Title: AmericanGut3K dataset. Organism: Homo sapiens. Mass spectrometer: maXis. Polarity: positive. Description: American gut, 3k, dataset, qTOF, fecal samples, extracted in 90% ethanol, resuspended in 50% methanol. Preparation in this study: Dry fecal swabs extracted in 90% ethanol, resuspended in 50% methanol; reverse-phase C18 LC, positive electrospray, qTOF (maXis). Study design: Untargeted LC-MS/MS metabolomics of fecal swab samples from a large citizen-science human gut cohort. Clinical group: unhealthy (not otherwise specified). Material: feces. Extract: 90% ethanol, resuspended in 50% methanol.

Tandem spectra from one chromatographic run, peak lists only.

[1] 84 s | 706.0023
644.0055, 999
553.0104, 138
645.0030, 138
643.2654, 105
125.0305, 94
437.9952, 94
483.0542, 94
540.7729, 85
410.7918, 80
313.9774, 77

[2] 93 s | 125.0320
84.9594, 999
90.0028, 47

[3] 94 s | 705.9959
644.0109, 999
645.0322, 175
602.0166, 150
661.0381, 80
540.7974, 70
388.9707, 65
254.9290, 62
570.8939, 57
445.2049, 54
359.2515, 52

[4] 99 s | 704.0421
644.0135, 999
602.0137, 187
559.1068, 133
645.0079, 130
333.0403, 117
582.0093, 117
84.9625, 105
86.0938, 101
230.9272, 89
267.9531, 89

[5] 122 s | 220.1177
220.1201, 999
149.0102, 137
116.0329, 113
117.0700, 86
90.0560, 78
113.0608, 72
119.0798, 63
102.9295, 60
201.0932, 54

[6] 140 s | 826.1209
622.0317, 999
205.0935, 165
540.0099, 126
188.0698, 114
624.0358, 97
393.9599, 82
558.0168, 81
623.0307, 81
456.9826, 73
408.0045, 71

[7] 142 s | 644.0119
644.0085, 999
582.0001, 161
641.0079, 144
245.0811, 106
563.0211, 103
564.3224, 103
641.4944, 90
299.0715, 87
554.1204, 82
494.2373, 79

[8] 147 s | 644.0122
644.0120, 999
640.9998, 102
181.1202, 62
552.6935, 60
172.9468, 59
391.0667, 59
362.1641, 57
477.9128, 57
553.8177, 55
642.2872, 55

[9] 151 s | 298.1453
283.1760, 999
133.0877, 416
169.0590, 406
89.0599, 375
279.1284, 249
298.1468, 239
177.1107, 232
243.1449, 131
280.1156, 119
193.0691, 115

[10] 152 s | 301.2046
283.1754, 999
89.0595, 283
133.0858, 209
177.1096, 187
284.1788, 130
285.1801, 47
239.1530, 45
221.1406, 35
195.1221, 30
87.0443, 17

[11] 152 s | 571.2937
297.1444, 999
442.9724, 96
559.2767, 93
295.1266, 79
392.1980, 76
353.1115, 74
95.0842, 68
204.0880, 68
235.9621, 68
239.1415, 68

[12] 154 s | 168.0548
168.0548, 999
84.9585, 244
126.0462, 178
148.0577, 69
117.0360, 67
113.0350, 63
139.0557, 63
138.0240, 56
162.0022, 54
145.0236, 46

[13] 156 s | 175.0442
175.0440, 999
146.0426, 188
155.0410, 129
133.0347, 106
145.8824, 37
129.0306, 36
151.0014, 33
162.0326, 33
129.0129, 32
141.0467, 32

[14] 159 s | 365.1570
365.1569, 999
363.1689, 360
307.1240, 124
257.1512, 77
155.9821, 75
131.0001, 65
241.0793, 62
163.0251, 60
173.0941, 60
337.1987, 60

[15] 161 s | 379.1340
377.1416, 999
379.1375, 263
319.1365, 190
320.1418, 33
177.0437, 13
277.0962, 13
321.1451, 12
163.0280, 11
206.8339, 10

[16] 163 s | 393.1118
393.1136, 999
177.0437, 116
335.1041, 111
391.1936, 57
251.0806, 52
265.1010, 40
199.0502, 38
136.0673, 36
291.0710, 36
337.1016, 34

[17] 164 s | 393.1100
335.1000, 999
391.1951, 599
291.1132, 527
275.1212, 363
249.1643, 354
391.0497, 300
239.0799, 291
189.9928, 282
134.0226, 273
163.0299, 273

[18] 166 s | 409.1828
409.1838, 999
407.1868, 361
239.9902, 36
214.9209, 31
267.1028, 29
349.1797, 26
206.1096, 25
174.1111, 24
277.1051, 23
180.9473, 23

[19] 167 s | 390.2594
371.2281, 999
89.0590, 343
133.0855, 334
372.2308, 244
177.1122, 195
388.2535, 150
221.1384, 45
373.2329, 43
283.1715, 31
327.2017, 28

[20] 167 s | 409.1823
407.1882, 999
409.1849, 149
349.1832, 111
350.1829, 17

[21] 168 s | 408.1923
408.1911, 999
349.1828, 528
350.1846, 77

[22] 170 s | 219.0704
219.0694, 999
190.0684, 354
168.0557, 249
161.0629, 243
155.0482, 138
148.0569, 122
146.0406, 112
139.0524, 93
159.0492, 90
181.0578, 81

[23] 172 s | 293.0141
293.0127, 999
290.9933, 228
200.0833, 95
220.0073, 83
288.1970, 62
183.0845, 58
154.0623, 54
197.0835, 52
253.9742, 52
93.0571, 50

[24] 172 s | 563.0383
293.0141, 999
294.0159, 132
156.0107, 107
271.0327, 74
344.9958, 66
295.0164, 62
311.0282, 36
370.1368, 33
255.1492, 30
273.0262, 25

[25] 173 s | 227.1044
227.1049, 999
205.0905, 143
161.0677, 27
174.0724, 27
183.0768, 22
182.0732, 20
152.0638, 17
207.0490, 16
159.0007, 16
199.0574, 15

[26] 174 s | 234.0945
234.0947, 999
139.0528, 288
205.0921, 275
161.0636, 259
147.0403, 200
159.0511, 157
177.0426, 143
152.0566, 134
183.0776, 132
86.0948, 129

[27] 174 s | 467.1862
465.1947, 999
467.1873, 353
407.1874, 165
349.1829, 64
465.1465, 46
408.1941, 27
233.0674, 18
350.1866, 16
251.0771, 13
365.1453, 13

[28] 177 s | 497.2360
497.2369, 999
495.2378, 112
258.0121, 39
310.1206, 22
422.5082, 22
490.2155, 22
468.2078, 22
189.0490, 20
328.0276, 20
204.9806, 19

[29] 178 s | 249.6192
227.1024, 999
205.0907, 768
207.0553, 541
233.0690, 423
189.0412, 393
174.0758, 310
183.0757, 270
163.0273, 231
248.0774, 205
234.0745, 201

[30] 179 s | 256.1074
256.1090, 999
196.0852, 240
251.0790, 171
227.1057, 138
181.0667, 130
205.0986, 128
161.0666, 115
183.0755, 111
174.0721, 104
161.0184, 84

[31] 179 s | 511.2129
509.2209, 999
451.2135, 136
511.2145, 125
393.2097, 53
452.2180, 42

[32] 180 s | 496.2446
496.2456, 999
437.2357, 557
438.2421, 77

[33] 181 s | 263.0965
263.0984, 999
168.0546, 202
183.0795, 180
146.0428, 154
234.0987, 147
203.0733, 137
233.0660, 128
181.0612, 127
117.0368, 116
225.0896, 110

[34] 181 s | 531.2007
531.2019, 999
473.1971, 337
528.2983, 156
474.1945, 59
171.1299, 54
511.1977, 48
103.0384, 46
433.2097, 43
475.1923, 39
372.1638, 37

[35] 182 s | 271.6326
249.1158, 999
207.0524, 717
227.1072, 489
183.0763, 470
163.0290, 361
233.0693, 329
189.0439, 300
251.0806, 292
240.1101, 231
193.0696, 197

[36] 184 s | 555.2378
553.2466, 999
495.2405, 140
496.2418, 41
437.2376, 36
438.2390, 17

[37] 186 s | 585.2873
585.2888, 999
583.2918, 75
324.8282, 29
297.1325, 24
268.9488, 24
479.6794, 23
501.2253, 20
582.7734, 20
275.2035, 19
291.0579, 19

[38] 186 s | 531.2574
103.0385, 999
235.1161, 282
485.2574, 281
191.0905, 281
147.0646, 237
133.0846, 165
279.1465, 135
517.2825, 128
323.1740, 107
163.0932, 98

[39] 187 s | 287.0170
156.0114, 999
287.0190, 192
108.0435, 182
158.0047, 175
92.0486, 147
285.1112, 124
157.0125, 110
285.0206, 101
159.0507, 54
149.0447, 51

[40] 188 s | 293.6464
271.1319, 999
161.0652, 991
277.0938, 642
218.0977, 476
233.0712, 468
163.0296, 428
174.0428, 420
189.0416, 373
231.0077, 293
195.0926, 285

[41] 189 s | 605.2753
605.2770, 999
410.8606, 47
309.1274, 36
337.2267, 35
89.0592, 33
567.2659, 32
243.0950, 31
272.0806, 31
293.1305, 31
485.2948, 31

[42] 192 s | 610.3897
608.3853, 999
591.3584, 480
133.0854, 390
89.0594, 262
592.3618, 154
177.1115, 147
610.3959, 62
265.1630, 45
593.3644, 44
134.0884, 42

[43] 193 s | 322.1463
322.1507, 999
205.0878, 163
207.0534, 123
155.0478, 109
168.0526, 107
89.0576, 105
159.0407, 93
196.0827, 93
247.1023, 81
278.1186, 79

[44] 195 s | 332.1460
332.1459, 999
166.0919, 124
238.9882, 124
124.0747, 107
83.0483, 104
158.9298, 104
227.2021, 101
169.0536, 98
204.0841, 91
307.1290, 85

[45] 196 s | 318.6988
89.0586, 999
133.0857, 533
177.1137, 407
80.0533, 298
102.0665, 273
124.0803, 269
155.1003, 218
146.0947, 169
132.9666, 84
111.0733, 61

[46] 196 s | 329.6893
133.0858, 999
89.0606, 971
181.0647, 905
144.0773, 577
166.0901, 555
269.1184, 500
177.1135, 477
203.0763, 405
87.0443, 366
232.1308, 361

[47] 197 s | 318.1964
89.0589, 999
133.0850, 460
155.0985, 331
177.1110, 318
80.0554, 198
221.1411, 154
124.0324, 100
102.0676, 98
130.1430, 98
98.0570, 96

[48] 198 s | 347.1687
347.1690, 999
133.0896, 60
345.1700, 43
338.2586, 31
138.0338, 29
289.0287, 28
155.0925, 28
148.0714, 24
233.0718, 23
265.1450, 22

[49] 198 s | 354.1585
354.1581, 999
89.0602, 56
247.0065, 53
188.1044, 52
133.0857, 47
146.0431, 44
167.0959, 44
199.1255, 40
340.2077, 40
170.0500, 38

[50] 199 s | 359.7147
89.0597, 999
166.0887, 564
133.0843, 500
351.2005, 424
177.1117, 349
144.0778, 253
188.1031, 186
232.1314, 177
210.1203, 166
337.1743, 150

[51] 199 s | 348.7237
89.0597, 999
133.0845, 714
177.1124, 402
166.0871, 259
144.0766, 230
221.1388, 230
347.1695, 213
155.0984, 200
199.1262, 196
87.0452, 169

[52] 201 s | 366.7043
168.0516, 999
89.0608, 872
133.0828, 834
166.0877, 746
251.0754, 695
151.0789, 569
254.1370, 556
103.0382, 506
144.0821, 493
185.0911, 481

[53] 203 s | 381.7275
89.0590, 999
133.0856, 595
144.0768, 440
373.2158, 296
188.1034, 222
210.1167, 218
166.0903, 213
177.1126, 204
221.1422, 175
131.0672, 115

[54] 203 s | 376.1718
376.1725, 999
133.0841, 93
89.0601, 74
177.1122, 60
103.0416, 36
362.2340, 36
151.0636, 35
151.0929, 35
374.1468, 33
212.1493, 32

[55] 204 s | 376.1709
376.1724, 999
89.0603, 240
133.0827, 136
102.0684, 111
177.1156, 94
195.0945, 93
221.1398, 82
243.1521, 77
362.2224, 66
242.9689, 60

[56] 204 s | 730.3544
730.3559, 999
671.3496, 399
672.3483, 154
614.3396, 93
377.0126, 60
589.1628, 60
671.2923, 59
224.9521, 43
573.9247, 43
566.0311, 42

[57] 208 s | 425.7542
133.0854, 999
89.0589, 890
177.1129, 509
166.0910, 480
188.1043, 444
417.2376, 399
210.1177, 320
254.1406, 294
232.1371, 284
221.1355, 212

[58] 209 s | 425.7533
89.0591, 999
133.0853, 787
417.2384, 576
177.1121, 451
188.1047, 434
232.1303, 319
144.0775, 226
166.0890, 217
254.1424, 194
417.7395, 179

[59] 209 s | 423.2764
89.0584, 999
420.7030, 771
133.0852, 602
421.2000, 416
210.1169, 394
406.2534, 388
166.0920, 356
177.1099, 328
420.2059, 280
221.1340, 266

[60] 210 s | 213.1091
213.1088, 999
160.0793, 144
143.9990, 103
79.0103, 88
121.0285, 81
159.0066, 81
162.0059, 75
153.0108, 69
139.0449, 63
196.1438, 53
